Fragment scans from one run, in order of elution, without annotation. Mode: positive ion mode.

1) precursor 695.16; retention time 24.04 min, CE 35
  344.49,96
  475.18,190
  518.37,196
  519.29,147
  538.31,204
  550.49,148
  595.14,361
  627.25,190
  641.20,96
  644.48,234
  659.25,458
  662.91,460
  677.04,999
  678.21,108

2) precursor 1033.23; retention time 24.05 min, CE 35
  1014.85,999

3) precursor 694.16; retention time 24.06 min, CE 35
  293.43,249
  343.39,220
  355.97,311
  446.40,371
  466.11,249
  482.24,394
  513.36,248
  526.69,273
  564.83,348
  573.46,222
  661.32,397
  662.30,289
  675.29,357
  676.40,999

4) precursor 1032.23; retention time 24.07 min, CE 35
  612.57,237
  899.20,999

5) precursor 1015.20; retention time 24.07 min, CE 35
  376.43,236
  648.74,999
  835.29,103
  853.62,195
  939.30,624

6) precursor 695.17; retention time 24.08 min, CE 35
  294.26,200
  307.91,166
  446.96,133
  524.12,305
  532.17,136
  538.06,168
  564.71,128
  627.06,172
  631.32,381
  645.11,295
  658.99,856
  663.32,504
  667.28,145
  677.24,999

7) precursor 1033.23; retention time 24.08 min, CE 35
  947.47,193
  971.09,999

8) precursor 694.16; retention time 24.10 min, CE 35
  263.26,127
  293.11,151
  294.74,162
  372.45,133
  445.37,180
  446.55,261
  487.26,317
  505.08,239
  509.42,227
  565.53,219
  661.25,263
  662.23,146
  675.34,151
  676.21,999

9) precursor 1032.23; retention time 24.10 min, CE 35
  457.09,453
  592.03,999
  999.87,232
  1000.54,931

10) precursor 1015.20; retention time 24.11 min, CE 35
  815.49,278
  997.20,999

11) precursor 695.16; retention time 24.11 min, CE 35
  293.91,203
  402.99,206
  466.13,102
  537.89,134
  551.74,101
  613.57,137
  635.05,122
  644.87,368
  647.60,140
  651.60,108
  659.12,999
  661.79,455
  663.21,221
  677.26,312

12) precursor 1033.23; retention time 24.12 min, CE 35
  619.54,420
  651.67,235
  767.29,587
  970.52,999
  1010.79,294

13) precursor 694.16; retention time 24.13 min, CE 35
  277.27,479
  422.73,383
  427.80,409
  428.50,710
  446.32,999
  479.47,324
  508.28,384
  537.76,440
  565.33,322
  644.25,507
  662.14,504
  674.06,417
  675.85,579
  676.49,931

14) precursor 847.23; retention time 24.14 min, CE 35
  332.17,106
  338.84,116
  347.10,999
  389.07,147
  491.08,59
  509.08,85
  828.97,48

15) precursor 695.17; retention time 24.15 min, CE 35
  313.08,139
  419.15,160
  429.18,143
  445.91,165
  519.45,162
  575.64,156
  599.19,146
  627.35,180
  644.35,189
  645.13,299
  659.41,457
  663.32,725
  676.98,999
  677.70,642

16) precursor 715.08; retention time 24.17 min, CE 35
  367.03,236
  376.92,56
  409.02,313
  450.97,120
  468.91,106
  478.82,36
  480.37,81
  522.61,105
  532.83,65
  540.69,335
  550.71,132
  582.79,676
  594.73,193
  654.68,999

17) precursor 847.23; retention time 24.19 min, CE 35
  321.30,66
  332.14,224
  338.29,33
  339.19,93
  347.11,999
  389.21,192
  454.99,48
  491.03,109
  508.90,55
  828.45,80
  829.14,72

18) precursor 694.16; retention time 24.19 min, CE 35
  310.87,80
  326.26,125
  379.30,81
  410.45,100
  428.50,223
  430.42,92
  446.31,285
  547.55,388
  573.08,149
  644.12,191
  650.28,116
  655.19,115
  662.42,164
  676.32,999

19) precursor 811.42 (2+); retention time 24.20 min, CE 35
  665.81,79
  666.52,103
  680.08,550
  680.83,106
  722.27,74
  723.05,99
  736.59,999
  737.42,181
  787.80,88
  788.52,151
  793.17,73
  1065.45,66
  1164.50,178
  1165.48,115

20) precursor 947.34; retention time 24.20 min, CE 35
  429.43,393
  673.39,999
  773.18,257
  929.33,204

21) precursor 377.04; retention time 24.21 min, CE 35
  307.96,334
  308.96,999

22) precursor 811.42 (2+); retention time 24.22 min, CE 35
  666.20,123
  667.14,54
  680.18,508
  680.90,163
  722.93,188
  736.75,999
  737.43,313
  788.47,261
  793.59,130
  1066.47,73
  1164.69,100
  1165.56,190
  1166.55,53
  1222.55,87

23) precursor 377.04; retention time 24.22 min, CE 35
  307.97,295
  308.99,999

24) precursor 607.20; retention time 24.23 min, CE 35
  363.31,84
  395.20,999
  396.31,30

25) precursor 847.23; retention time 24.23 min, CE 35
  332.16,113
  338.93,122
  347.18,999
  389.20,204
  454.96,42
  490.96,44
  493.14,42
  509.13,46
  564.93,52
  670.90,63
  678.24,84
  708.90,81
  824.93,54
  829.33,195

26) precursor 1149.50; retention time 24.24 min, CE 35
  479.08,999
  1100.92,430

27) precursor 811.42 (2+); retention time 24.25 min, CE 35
  666.43,134
  679.99,184
  680.62,351
  722.93,149
  728.18,52
  736.90,999
  737.95,54
  788.46,188
  793.67,87
  1065.57,36
  1066.49,70
  1164.45,63
  1165.51,184
  1222.48,71

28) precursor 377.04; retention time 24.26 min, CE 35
  307.99,294
  308.99,999

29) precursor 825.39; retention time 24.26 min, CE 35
  407.26,263
  466.38,384
  577.33,204
  594.34,179
  645.29,302
  647.01,201
  655.52,175
  699.26,193
  711.32,274
  732.66,227
  748.87,387
  751.63,214
  789.40,199
  807.39,999

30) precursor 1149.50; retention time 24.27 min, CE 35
  1089.32,327
  1104.65,999

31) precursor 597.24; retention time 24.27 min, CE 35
  213.22,456
  239.30,125
  247.25,157
  349.27,691
  359.39,194
  369.40,129
  384.43,142
  424.14,197
  445.10,139
  467.36,127
  516.27,262
  533.04,173
  553.04,134
  579.16,999

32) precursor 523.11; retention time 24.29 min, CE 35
  347.06,999

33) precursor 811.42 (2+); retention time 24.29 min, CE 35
  666.32,72
  666.94,37
  679.77,83
  680.49,359
  722.75,95
  723.49,40
  736.90,999
  788.33,90
  789.04,41
  1066.44,52
  1164.77,85
  1165.60,112
  1166.56,43
  1222.53,78

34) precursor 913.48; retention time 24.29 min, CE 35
  553.99,721
  603.21,144
  718.41,999
  729.19,59
  737.46,59
  836.86,370
  895.19,611

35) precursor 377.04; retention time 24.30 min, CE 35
  308.13,414
  309.03,999

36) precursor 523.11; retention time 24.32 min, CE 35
  347.07,999

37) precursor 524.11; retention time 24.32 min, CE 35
  347.17,501
  348.11,999

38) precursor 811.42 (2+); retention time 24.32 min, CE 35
  666.18,107
  680.24,390
  680.88,95
  722.73,75
  728.29,45
  736.92,999
  788.28,151
  789.00,68
  793.55,77
  1066.49,59
  1164.46,57
  1165.50,165
  1166.59,45
  1222.53,75

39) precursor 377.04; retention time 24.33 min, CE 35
  308.01,289
  308.99,999

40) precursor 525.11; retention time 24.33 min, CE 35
  347.08,440
  348.12,430
  349.11,999

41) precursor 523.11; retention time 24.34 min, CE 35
  347.08,999

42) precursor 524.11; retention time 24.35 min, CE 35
  347.10,634
  348.09,999

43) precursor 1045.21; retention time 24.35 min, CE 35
  450.12,226
  599.39,370
  695.27,499
  1027.04,999
  1027.66,182

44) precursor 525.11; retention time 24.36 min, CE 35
  347.11,653
  348.09,999
  349.08,987

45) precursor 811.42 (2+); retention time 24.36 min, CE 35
  666.15,208
  679.91,369
  680.57,539
  722.70,169
  736.46,713
  737.07,999
  788.24,236
  793.54,196
  1066.42,68
  1164.51,150
  1165.46,203
  1166.54,68
  1221.52,82
  1222.57,82

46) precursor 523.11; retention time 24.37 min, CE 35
  347.11,999

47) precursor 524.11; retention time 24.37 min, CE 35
  347.10,401
  348.08,999

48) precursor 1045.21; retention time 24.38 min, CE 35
  837.38,999

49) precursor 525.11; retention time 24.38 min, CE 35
  347.14,469
  348.16,423
  349.12,999

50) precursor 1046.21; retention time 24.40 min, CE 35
  477.08,72
  623.62,72
  700.16,243
  739.13,209
  834.99,179
  853.45,296
  930.79,999

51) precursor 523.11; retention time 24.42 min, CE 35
  347.13,999

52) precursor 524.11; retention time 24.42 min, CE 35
  347.12,612
  348.10,999

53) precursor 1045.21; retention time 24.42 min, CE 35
  372.07,999

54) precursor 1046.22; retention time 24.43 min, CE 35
  745.05,483
  748.28,556
  968.54,588
  990.34,288
  1015.65,999
  1022.44,722

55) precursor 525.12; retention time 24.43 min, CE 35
  347.14,614
  348.19,639
  349.11,999

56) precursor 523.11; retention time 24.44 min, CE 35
  347.09,999

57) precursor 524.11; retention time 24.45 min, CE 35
  347.08,626
  348.07,999

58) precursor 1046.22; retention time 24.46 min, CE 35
  684.46,150
  820.23,740
  868.23,801
  884.62,999
  935.79,717

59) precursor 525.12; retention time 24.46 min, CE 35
  347.13,443
  348.10,447
  349.11,999

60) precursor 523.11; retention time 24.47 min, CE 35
  347.08,999

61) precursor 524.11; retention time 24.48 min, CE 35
  347.15,999
  348.13,762

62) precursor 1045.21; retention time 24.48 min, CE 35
  732.35,443
  1013.36,999

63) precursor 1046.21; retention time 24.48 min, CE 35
  857.52,999
  866.00,949
  931.13,418

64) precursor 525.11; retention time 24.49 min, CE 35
  347.14,494
  348.19,481
  349.14,999

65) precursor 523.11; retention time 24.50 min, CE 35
  347.09,999

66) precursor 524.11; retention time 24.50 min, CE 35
  347.13,993
  348.12,999

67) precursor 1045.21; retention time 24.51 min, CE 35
  722.43,999
  834.16,560
  980.23,570

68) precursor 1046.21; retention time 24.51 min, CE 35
  722.46,999
  742.05,258
  989.85,223
  1028.37,575

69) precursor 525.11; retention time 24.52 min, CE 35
  347.15,727
  348.20,969
  349.12,999

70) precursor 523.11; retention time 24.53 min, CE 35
  347.07,999

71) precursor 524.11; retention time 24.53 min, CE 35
  347.08,999
  348.08,961

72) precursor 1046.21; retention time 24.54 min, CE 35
  977.52,311
  984.55,999
  1010.34,927
  1013.45,293
  1030.51,440

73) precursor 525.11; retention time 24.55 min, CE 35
  347.17,681
  348.15,999
  349.11,804

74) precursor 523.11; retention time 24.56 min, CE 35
  347.03,999

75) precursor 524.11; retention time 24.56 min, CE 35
  347.07,725
  348.07,999

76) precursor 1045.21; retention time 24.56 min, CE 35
  355.40,190
  505.12,300
  621.47,517
  1023.98,999

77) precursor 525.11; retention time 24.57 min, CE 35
  347.18,688
  348.17,919
  349.12,999

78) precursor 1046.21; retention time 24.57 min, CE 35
  436.17,999
  489.12,281
  808.28,581

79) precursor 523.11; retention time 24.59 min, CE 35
  347.08,999

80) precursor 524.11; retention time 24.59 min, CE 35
  347.09,434
  348.11,999

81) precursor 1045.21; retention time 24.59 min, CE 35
  841.26,221
  1015.41,999

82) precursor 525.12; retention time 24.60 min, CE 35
  347.12,559
  348.11,687
  349.08,999

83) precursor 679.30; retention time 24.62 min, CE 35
  401.18,37
  464.28,151
  490.19,189
  508.10,76
  522.14,953
  526.15,44
  603.28,40
  611.15,69
  619.17,50
  629.23,154
  643.19,537
  647.24,999
  660.52,74
  661.25,233

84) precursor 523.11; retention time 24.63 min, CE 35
  347.09,999

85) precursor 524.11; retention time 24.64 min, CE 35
  347.08,999
  348.10,719

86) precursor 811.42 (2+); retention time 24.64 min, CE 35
  666.21,130
  680.18,507
  680.94,147
  722.78,136
  728.13,92
  736.76,999
  737.44,308
  788.46,205
  793.25,57
  793.91,70
  1066.44,66
  1164.66,103
  1165.52,144
  1222.56,85

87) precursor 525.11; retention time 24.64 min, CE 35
  347.08,440
  348.14,431
  349.11,999

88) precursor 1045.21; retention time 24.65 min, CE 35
  411.83,658
  494.68,362
  582.03,639
  719.21,307
  844.24,796
  883.55,504
  983.37,412
  984.98,999

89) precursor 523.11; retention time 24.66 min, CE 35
  347.08,999

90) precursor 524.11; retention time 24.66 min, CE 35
  347.13,451
  348.19,999

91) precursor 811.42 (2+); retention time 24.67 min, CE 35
  666.17,113
  680.33,461
  722.82,126
  728.05,51
  736.91,999
  788.22,129
  788.83,51
  793.22,46
  793.94,51
  1066.48,58
  1164.50,83
  1165.50,142
  1166.49,52
  1222.53,58
